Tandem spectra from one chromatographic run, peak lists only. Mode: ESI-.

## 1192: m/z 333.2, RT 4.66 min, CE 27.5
287.2; 100 / 285.1; 56 / 288.3; 20 / 286.2; 10 / 205.1; 10 / 283.2; 5 / 217.1; 5 / 315.3; 5 / 203.0; 4 / 259.2; 4 / 276.2; 3 / 231.1; 3

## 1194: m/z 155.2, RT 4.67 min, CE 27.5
155.2; 100 / 137.1; 8 / 111.0; 8 / 127.1; 7 / 124.9; 4 / 146.4; 3 / 71.0; 1 / 112.1; 1 / 128.1; 1 / 136.0; 1 / 138.1; 1 / 96.9; 1 / 141.9; 1 / 95.0; 1 / 141.1; 1 / 112.9; 1 / 114.9; 1 / 99.1; 1 / 101.1; 1

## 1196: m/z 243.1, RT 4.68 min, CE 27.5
125.0; 100 / 169.1; 23

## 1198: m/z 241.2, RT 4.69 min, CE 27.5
223.1; 100 / 195.2; 45 / 197.2; 38 / 224.1; 34 / 169.2; 31 / 225.0; 18 / 222.2; 10 / 170.2; 9 / 221.2; 9 / 198.0; 8 / 181.2; 8 / 129.5; 8 / 168.6; 7 / 179.1; 7 / 141.1; 6 / 241.2; 6 / 151.1; 6 / 97.1; 5 / 227.0; 5 / 167.3; 5 / 95.2; 5 / 196.0; 5 / 205.4; 5 / 137.2; 4 / 213.0; 4 / 171.2; 4 / 199.2; 4 / 212.1; 4 / 161.1; 3 / 125.1; 3 / 193.3; 2 / 208.1; 2 / 172.4; 2

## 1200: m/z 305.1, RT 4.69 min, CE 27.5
277.1; 100 / 278.1; 20 / 261.2; 5 / 249.1; 5 / 263.1; 4 / 250.1; 4 / 251.1; 3 / 305.2; 2

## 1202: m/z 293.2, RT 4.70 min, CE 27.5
236.1; 100 / 221.2; 33 / 193.2; 31 / 249.1; 30 / 237.2; 2

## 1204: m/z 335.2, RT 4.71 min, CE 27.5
273.2; 100 / 317.3; 68 / 291.2; 20 / 274.3; 20 / 318.2; 13 / 294.8; 12 / 271.2; 5 / 299.2; 4 / 292.2; 3

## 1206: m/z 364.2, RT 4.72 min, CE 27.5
320.2; 100 / 246.1; 98 / 290.2; 13 / 247.2; 11 / 321.3; 10 / 319.1; 5 / 264.2; 3

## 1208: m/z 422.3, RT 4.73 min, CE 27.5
316.1; 100 / 256.1; 48 / 124.0; 44 / 232.0; 29 / 203.0; 22 / 317.2; 14 / 257.2; 8 / 406.3; 6 / 407.3; 5 / 233.2; 4 / 405.1; 4 / 314.4; 4 / 151.0; 4 / 279.3; 3 / 376.9; 3 / 364.2; 3 / 231.2; 3 / 403.0; 3 / 229.1; 3 / 392.3; 3 / 378.2; 3 / 269.1; 2 / 404.0; 2 / 125.0; 2

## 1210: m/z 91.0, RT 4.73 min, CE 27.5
90.8; 100 / 71.0; 7 / 59.0; 5 / 89.0; 2

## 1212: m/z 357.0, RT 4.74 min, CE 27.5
314.3; 100 / 297.4; 41 / 339.2; 36 / 313.2; 27 / 295.0; 25 / 312.6; 16 / 311.8; 12 / 340.3; 8 / 321.1; 5 / 310.8; 3 / 307.3; 3 / 298.9; 3 / 272.9; 2 / 309.2; 2 / 335.1; 2

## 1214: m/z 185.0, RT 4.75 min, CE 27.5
166.8; 100 / 141.1; 70 / 89.0; 62 / 184.9; 58 / 155.0; 13 / 152.9; 12 / 97.0; 12 / 114.8; 10 / 140.1; 8 / 164.0; 8 / 69.0; 7 / 124.9; 6 / 160.7; 6 / 84.8; 5 / 126.9; 5 / 122.8; 5 / 150.1; 5 / 90.0; 4 / 113.9; 4 / 175.3; 4 / 99.1; 4 / 95.1; 4 / 142.9; 4 / 137.4; 4 / 152.0; 4 / 87.0; 3 / 124.2; 3 / 126.0; 3 / 153.9; 3 / 111.0; 3 / 157.1; 3 / 142.1; 3 / 165.1; 2 / 139.2; 2 / 100.7; 2 / 112.6; 2

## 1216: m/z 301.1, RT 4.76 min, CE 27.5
227.2; 100

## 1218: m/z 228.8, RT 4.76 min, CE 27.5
188.9; 100 / 185.0; 51 / 184.3; 10 / 211.1; 8 / 167.1; 8 / 213.2; 4 / 183.3; 4 / 210.0; 2 / 189.8; 2 / 110.9; 2 / 201.6; 2

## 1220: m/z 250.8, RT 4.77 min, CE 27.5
206.8; 100 / 206.2; 41 / 188.9; 41 / 233.1; 20 / 179.1; 19 / 180.0; 9 / 220.2; 8 / 210.8; 7 / 207.7; 6 / 167.1; 5 / 235.2; 5 / 209.0; 4 / 205.3; 4 / 209.8; 4 / 193.4; 4 / 194.2; 4 / 214.9; 3 / 218.1; 3 / 223.1; 3 / 219.3; 2 / 221.2; 2 / 165.1; 2

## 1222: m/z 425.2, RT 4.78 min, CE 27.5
381.2; 100 / 382.1; 29

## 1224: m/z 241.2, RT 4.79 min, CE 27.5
223.1; 100 / 141.0; 73 / 224.2; 18 / 197.1; 10 / 123.0; 5 / 142.1; 5 / 226.0; 4 / 225.1; 4 / 211.3; 3 / 196.2; 3 / 195.2; 3 / 198.2; 2 / 111.0; 2

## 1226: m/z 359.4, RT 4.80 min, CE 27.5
297.2; 100 / 315.2; 76 / 341.1; 38 / 298.3; 20 / 316.2; 15 / 342.3; 12 / 271.2; 8 / 203.1; 8 / 281.1; 8 / 217.2; 6 / 164.1; 3 / 272.2; 3 / 323.2; 2

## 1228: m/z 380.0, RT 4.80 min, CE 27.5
348.0; 100

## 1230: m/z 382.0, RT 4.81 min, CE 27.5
350.1; 100 / 349.0; 31

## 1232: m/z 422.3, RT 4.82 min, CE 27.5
316.1; 100 / 256.0; 23 / 124.0; 22 / 317.1; 14 / 232.0; 14 / 203.0; 5 / 150.9; 4 / 257.2; 3 / 231.3; 3 / 406.3; 3 / 392.3; 2

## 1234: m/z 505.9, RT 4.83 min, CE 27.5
444.2; 100 / 400.9; 39 / 487.3; 30 / 343.3; 11 / 488.3; 11 / 461.3; 8 / 473.2; 8 / 325.4; 6 / 462.1; 5 / 334.3; 5 / 442.3; 4 / 460.6; 4 / 422.4; 3 / 367.7; 3 / 344.3; 3 / 398.7; 3 / 415.2; 2 / 438.0; 2 / 385.1; 2 / 271.2; 2 / 436.8; 2

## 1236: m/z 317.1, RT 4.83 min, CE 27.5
273.1; 100 / 272.0; 11 / 255.2; 5

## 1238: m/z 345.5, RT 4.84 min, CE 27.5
281.5; 100 / 282.4; 60 / 280.4; 48 / 325.4; 36 / 326.5; 22 / 324.4; 14 / 283.4; 7 / 271.2; 6 / 313.2; 4 / 327.5; 4 / 301.3; 3

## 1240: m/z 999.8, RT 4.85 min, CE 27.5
985.5; 100 / 980.4; 25 / 982.4; 4

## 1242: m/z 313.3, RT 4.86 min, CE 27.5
251.3; 100 / 295.2; 48 / 252.3; 14 / 296.3; 8

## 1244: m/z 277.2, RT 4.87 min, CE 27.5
233.1; 100 / 205.1; 46 / 234.2; 7 / 221.1; 6 / 206.2; 3

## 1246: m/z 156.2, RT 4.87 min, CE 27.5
156.2; 100 / 111.1; 73 / 137.0; 36 / 113.1; 34 / 124.8; 26 / 112.1; 16 / 139.0; 16 / 147.2; 15 / 84.9; 10 / 141.8; 9 / 127.0; 7 / 129.0; 7 / 138.1; 5 / 115.1; 5 / 71.0; 4 / 97.1; 4 / 89.1; 3 / 140.0; 3 / 80.9; 3 / 92.7; 2 / 101.0; 2 / 92.0; 2 / 95.2; 2 / 98.9; 2

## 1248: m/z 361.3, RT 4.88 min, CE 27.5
299.2; 100 / 343.3; 42 / 317.2; 24 / 300.3; 21 / 344.3; 10 / 318.2; 5 / 325.3; 3

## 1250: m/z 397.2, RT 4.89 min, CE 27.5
277.4; 100 / 378.2; 79 / 353.1; 53 / 352.2; 48 / 311.4; 26 / 245.1; 21 / 265.3; 20 / 278.3; 18 / 334.9; 18 / 284.2; 16 / 235.1; 14 / 316.4; 14 / 333.2; 14 / 355.3; 13 / 334.1; 12 / 267.4; 12 / 364.1; 11 / 379.1; 10 / 128.2; 10 / 369.0; 10 / 292.4; 10 / 320.6; 9 / 361.3; 9 / 199.3; 9 / 237.1; 8 / 203.3; 8 / 169.3; 8 / 354.2; 8 / 337.4; 7 / 175.3; 7 / 238.2; 7 / 181.0; 7 / 272.2; 7 / 381.4; 6 / 339.4; 6 / 322.3; 6

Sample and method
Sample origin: Rattus norvegicus
Acquired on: Thermo Q Exactive Orbitrap
Study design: Study of cerebral metabolite pools in rat brain after acute cocaine injection and after withdrawal following repeated cocaine, compared with controls.
Method: negative mode, reversed phase C18-PFP
Material: brain tissue
Run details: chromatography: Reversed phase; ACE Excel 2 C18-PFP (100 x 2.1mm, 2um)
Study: Cocaine administration and withdrawal
